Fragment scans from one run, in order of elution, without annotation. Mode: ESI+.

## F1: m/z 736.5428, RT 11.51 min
123.113, 11; 162.981, 12; 176.984, 11; 327.082, 22; 336.972, 14; 369.349, 12; 403.152, 12; 405.404, 13; 441.234, 13; 453.216, 28; 539.280, 12; 565.333, 44; 566.224, 15; 566.361, 16; 567.342, 14; 579.357, 29; 580.355, 14; 587.555, 23; 689.442, 12; 689.464, 12; 691.473, 100; 692.492, 42

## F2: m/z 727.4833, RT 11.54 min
151.157, 23; 163.176, 22; 172.119, 34; 235.015, 25; 245.087, 37; 256.226, 29; 311.207, 24; 314.054, 43; 353.238, 23; 524.356, 36; 537.918, 32; 561.489, 27; 562.302, 23; 587.546, 31; 589.547, 28; 660.544, 24; 685.433, 70; 693.697, 23; 698.927, 23; 714.787, 25; 725.471, 100; 725.828, 34

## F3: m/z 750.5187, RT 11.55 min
139.161, 9; 158.964, 12; 195.083, 11; 215.066, 10; 273.188, 10; 328.087, 11; 359.293, 9; 406.305, 9; 439.195, 10; 453.217, 9; 456.085, 10; 565.354, 29; 579.352, 25; 691.484, 65; 692.470, 33; 703.714, 11; 709.995, 12; 713.469, 100; 719.479, 10; 725.517, 11; 748.310, 12; 748.497, 10

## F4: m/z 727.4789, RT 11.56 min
156.981, 6; 230.119, 7; 268.139, 11; 298.084, 11; 374.013, 7; 510.892, 6; 518.386, 8; 537.356, 8; 539.245, 7; 588.578, 10; 604.542, 10; 656.953, 7; 685.447, 18; 686.514, 7; 687.470, 7; 704.486, 11; 725.157, 10; 725.393, 7; 725.479, 33; 725.601, 8; 725.834, 32; 727.479, 100

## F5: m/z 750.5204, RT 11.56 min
119.091, 6; 306.092, 5; 327.093, 8; 327.217, 5; 380.268, 5; 453.219, 5; 508.425, 7; 522.163, 5; 551.324, 5; 565.343, 15; 566.346, 6; 573.931, 5; 579.354, 7; 581.366, 6; 587.556, 5; 601.456, 4; 691.483, 18; 692.486, 12; 693.495, 10; 713.380, 6; 713.461, 100; 714.474, 5

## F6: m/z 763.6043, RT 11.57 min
107.079, 1; 145.003, 1; 166.017, 2; 175.116, 1; 176.151, 2; 179.179, 1; 219.166, 2; 440.185, 1; 451.211, 1; 567.351, 1; 576.376, 1; 650.582, 1; 679.905, 1; 697.380, 2; 705.516, 1; 719.450, 1; 725.486, 2; 760.485, 3; 760.850, 1; 761.566, 2; 762.048, 1; 763.608, 100

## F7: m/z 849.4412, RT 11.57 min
344.946, 11; 357.055, 10; 395.004, 15; 425.228, 19; 429.183, 10; 527.353, 12; 578.510, 10; 579.062, 10; 591.519, 15; 667.440, 15; 670.966, 11; 697.358, 10; 713.470, 100; 714.479, 62; 714.559, 12; 739.516, 19; 782.999, 13; 785.494, 11; 845.712, 19; 846.649, 12; 846.868, 13; 847.629, 13

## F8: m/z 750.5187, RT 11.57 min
137.132, 8; 163.034, 10; 327.084, 32; 363.183, 7; 439.196, 22; 440.206, 7; 453.220, 17; 565.300, 8; 565.346, 18; 566.360, 19; 572.441, 7; 579.354, 8; 581.377, 11; 689.687, 8; 691.501, 50; 692.484, 27; 713.036, 10; 713.469, 100; 713.615, 11; 714.484, 12; 734.741, 7; 748.739, 7

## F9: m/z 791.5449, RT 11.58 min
101.071, 28; 216.986, 14; 250.186, 10; 301.211, 14; 305.098, 14; 322.115, 12; 381.176, 11; 389.248, 12; 447.231, 9; 512.360, 10; 551.288, 11; 587.528, 14; 588.443, 9; 606.446, 9; 621.158, 10; 719.643, 10; 722.614, 12; 729.721, 9; 787.558, 12; 787.601, 9; 789.614, 100; 789.690, 13

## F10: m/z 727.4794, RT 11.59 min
119.956, 9; 158.960, 6; 212.151, 8; 213.095, 10; 227.182, 7; 392.223, 7; 410.925, 6; 449.188, 6; 526.161, 11; 595.334, 6; 614.290, 6; 623.376, 6; 685.432, 11; 686.434, 10; 698.436, 10; 705.437, 8; 706.757, 11; 708.434, 7; 725.165, 6; 725.473, 44; 725.810, 8; 727.476, 100

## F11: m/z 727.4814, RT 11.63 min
158.959, 8; 173.077, 8; 219.183, 7; 252.046, 7; 291.286, 8; 344.162, 7; 355.965, 9; 390.273, 7; 396.143, 9; 507.914, 9; 545.941, 8; 549.333, 10; 652.456, 8; 685.414, 8; 686.457, 8; 724.482, 9; 724.810, 18; 725.455, 25; 725.515, 7; 725.576, 8; 725.813, 16; 727.471, 100

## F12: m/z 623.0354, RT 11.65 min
227.943, 10; 229.896, 16; 243.944, 12; 248.987, 11; 259.171, 10; 269.946, 15; 274.932, 12; 290.940, 12; 331.047, 10; 331.957, 12; 351.959, 15; 393.974, 9; 413.978, 21; 415.980, 21; 420.225, 11; 455.988, 13; 475.991, 21; 478.006, 30; 540.001, 100; 541.012, 15; 558.010, 30; 623.031, 97

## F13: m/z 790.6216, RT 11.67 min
110.102, 71; 121.103, 85; 122.100, 82; 148.126, 82; 149.115, 83; 189.166, 69; 199.076, 100; 202.186, 82; 215.092, 100; 232.213, 85; 246.230, 68; 291.140, 64; 339.302, 66; 365.269, 70; 487.328, 76; 527.365, 70; 599.551, 76; 724.443, 69; 725.459, 66; 748.974, 66; 786.615, 84; 787.627, 89

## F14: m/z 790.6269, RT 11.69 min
101.072, 17; 107.079, 8; 135.117, 14; 149.135, 8; 150.140, 9; 157.068, 8; 159.117, 8; 161.127, 8; 167.996, 19; 225.088, 24; 227.102, 15; 252.117, 10; 322.164, 8; 377.245, 8; 408.335, 11; 520.271, 8; 580.441, 10; 786.628, 9; 787.624, 9; 788.182, 8; 788.543, 8; 790.617, 100

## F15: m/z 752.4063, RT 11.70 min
565.345, 7; 579.352, 4; 580.361, 6; 691.471, 11; 692.479, 5; 694.488, 4; 705.498, 12; 706.488, 5; 709.381, 58; 710.380, 26; 711.381, 38; 712.384, 14; 713.381, 4; 713.462, 100; 713.535, 6; 714.466, 30; 715.468, 6

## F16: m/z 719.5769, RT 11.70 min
115.970, 4; 162.971, 5; 168.121, 5; 177.165, 5; 181.156, 5; 195.059, 6; 245.921, 6; 290.956, 5; 309.124, 5; 328.042, 4; 453.987, 4; 544.342, 5; 577.356, 5; 583.243, 5; 597.472, 4; 626.443, 4; 715.496, 12; 716.363, 4; 716.469, 10; 716.514, 7; 717.425, 15; 719.569, 100

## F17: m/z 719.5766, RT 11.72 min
124.942, 6; 143.087, 10; 148.944, 6; 193.149, 6; 279.155, 8; 367.024, 9; 440.196, 6; 453.211, 7; 461.197, 10; 462.025, 7; 505.435, 6; 550.194, 8; 579.346, 7; 579.384, 11; 621.442, 6; 655.038, 8; 659.027, 7; 698.453, 6; 716.481, 17; 717.471, 7; 717.653, 9; 719.585, 100

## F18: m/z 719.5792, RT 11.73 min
124.939, 13; 207.118, 18; 305.066, 11; 437.214, 8; 453.227, 12; 461.210, 25; 543.143, 5; 579.363, 6; 579.402, 12; 580.356, 6; 593.374, 5; 603.541, 6; 620.415, 6; 622.528, 16; 705.491, 13; 715.440, 10; 715.488, 6; 716.479, 6; 716.711, 9; 717.442, 20; 717.540, 6; 719.588, 100

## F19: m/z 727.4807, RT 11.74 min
118.074, 1; 149.125, 1; 177.097, 1; 265.055, 1; 266.105, 1; 325.116, 1; 345.146, 1; 351.003, 1; 354.976, 1; 361.173, 1; 397.271, 1; 487.911, 1; 557.005, 1; 663.537, 1; 675.368, 1; 687.433, 1; 724.835, 1; 725.170, 2; 725.434, 2; 725.479, 8; 725.821, 2; 727.482, 100

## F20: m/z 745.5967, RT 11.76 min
189.049, 2; 195.009, 3; 259.249, 2; 302.106, 2; 321.140, 2; 366.961, 2; 407.238, 3; 479.233, 3; 480.057, 3; 565.339, 2; 569.277, 3; 575.386, 2; 577.334, 2; 578.542, 2; 579.358, 3; 621.416, 2; 652.309, 2; 661.149, 2; 704.507, 2; 725.174, 2; 743.551, 2; 745.592, 100

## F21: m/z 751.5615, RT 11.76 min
165.146, 9; 176.070, 9; 444.960, 7; 453.223, 28; 494.240, 8; 565.332, 18; 579.360, 35; 580.366, 32; 654.681, 7; 691.486, 8; 691.521, 7; 692.497, 11; 693.474, 6; 705.497, 100; 706.496, 44; 709.366, 17; 709.565, 6; 710.382, 8; 711.361, 22; 713.460, 80; 714.456, 19; 748.630, 7

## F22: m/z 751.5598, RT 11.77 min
251.045, 28; 328.093, 12; 385.247, 14; 453.178, 14; 453.219, 55; 454.208, 18; 455.229, 13; 565.351, 15; 579.356, 57; 580.359, 20; 691.439, 13; 691.469, 17; 705.497, 100; 706.484, 46; 709.383, 22; 711.390, 17; 712.388, 15; 713.461, 84; 714.442, 23; 737.227, 15; 748.589, 18; 749.258, 17

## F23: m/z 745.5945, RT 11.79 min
166.095, 3; 347.120, 2; 376.199, 4; 431.210, 2; 453.223, 3; 459.205, 4; 462.202, 3; 543.028, 2; 579.248, 2; 581.397, 2; 583.387, 2; 613.283, 2; 622.915, 3; 637.287, 4; 647.326, 3; 676.566, 3; 703.487, 2; 705.504, 3; 706.524, 3; 737.481, 2; 743.101, 2; 745.591, 100

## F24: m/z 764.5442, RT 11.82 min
105.072, 14; 198.986, 8; 230.152, 8; 405.138, 8; 453.218, 29; 454.219, 14; 562.494, 8; 579.349, 32; 580.363, 22; 594.044, 8; 594.371, 8; 597.360, 8; 636.001, 10; 691.797, 12; 705.493, 68; 706.506, 28; 706.552, 16; 725.462, 19; 726.514, 14; 727.478, 100; 728.494, 11; 762.505, 9

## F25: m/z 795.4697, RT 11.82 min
101.073, 21; 140.084, 10; 195.000, 11; 198.979, 15; 204.062, 13; 301.217, 10; 356.209, 10; 383.136, 15; 538.447, 12; 649.796, 14; 675.306, 10; 725.467, 15; 727.403, 25; 727.476, 100; 728.481, 26; 729.481, 13; 767.855, 14; 775.758, 10; 791.665, 10; 792.039, 10; 793.490, 25; 793.559, 12

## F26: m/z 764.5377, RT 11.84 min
124.093, 10; 142.091, 8; 199.977, 7; 217.172, 12; 318.229, 8; 453.218, 7; 454.217, 9; 579.163, 7; 579.353, 36; 580.287, 8; 580.364, 18; 616.816, 8; 704.469, 8; 705.494, 58; 706.495, 15; 707.517, 11; 720.814, 9; 725.470, 15; 726.474, 14; 727.485, 100; 728.462, 11; 728.499, 13

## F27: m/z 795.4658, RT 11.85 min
101.074, 17; 139.022, 12; 195.006, 17; 201.033, 9; 269.972, 8; 420.174, 11; 454.225, 9; 469.187, 8; 492.229, 8; 538.466, 9; 634.419, 9; 649.332, 8; 695.497, 11; 705.346, 10; 725.465, 14; 727.485, 100; 728.492, 61; 729.483, 22; 754.462, 13; 764.437, 18; 777.857, 9; 793.518, 10

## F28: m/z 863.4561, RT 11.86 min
106.967, 6; 132.010, 7; 207.959, 5; 238.962, 5; 495.303, 5; 600.258, 5; 618.473, 8; 622.040, 5; 725.466, 5; 727.275, 5; 727.489, 100; 728.488, 46; 729.490, 12; 730.479, 5; 796.556, 4; 802.559, 7; 813.632, 7

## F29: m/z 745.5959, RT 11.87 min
158.964, 12; 200.952, 8; 204.056, 15; 282.984, 10; 327.241, 11; 372.446, 8; 423.954, 11; 443.277, 11; 447.144, 7; 466.188, 8; 505.012, 12; 590.499, 13; 620.509, 10; 705.509, 24; 705.891, 11; 725.500, 8; 742.906, 9; 743.469, 22; 743.505, 25; 743.686, 12; 744.040, 11; 745.599, 100

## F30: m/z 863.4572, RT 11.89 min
158.977, 8; 245.042, 5; 277.183, 6; 587.535, 7; 725.448, 4; 727.377, 11; 727.481, 100; 728.369, 5; 728.485, 47; 729.490, 12; 768.428, 5; 779.636, 4; 819.010, 5; 859.613, 4; 861.529, 5; 861.660, 5

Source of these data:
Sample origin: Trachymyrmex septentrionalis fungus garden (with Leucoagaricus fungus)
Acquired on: maXis
Study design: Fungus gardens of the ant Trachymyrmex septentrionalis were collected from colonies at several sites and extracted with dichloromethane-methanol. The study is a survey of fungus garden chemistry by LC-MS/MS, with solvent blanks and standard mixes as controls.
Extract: dichloromethane-methanol 2:1
Method: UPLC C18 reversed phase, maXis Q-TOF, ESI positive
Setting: North Carolina (colony collection site)
Material: fungus garden
Health: healthy
Latitude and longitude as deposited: 34.68 N, 78.60 W
Study: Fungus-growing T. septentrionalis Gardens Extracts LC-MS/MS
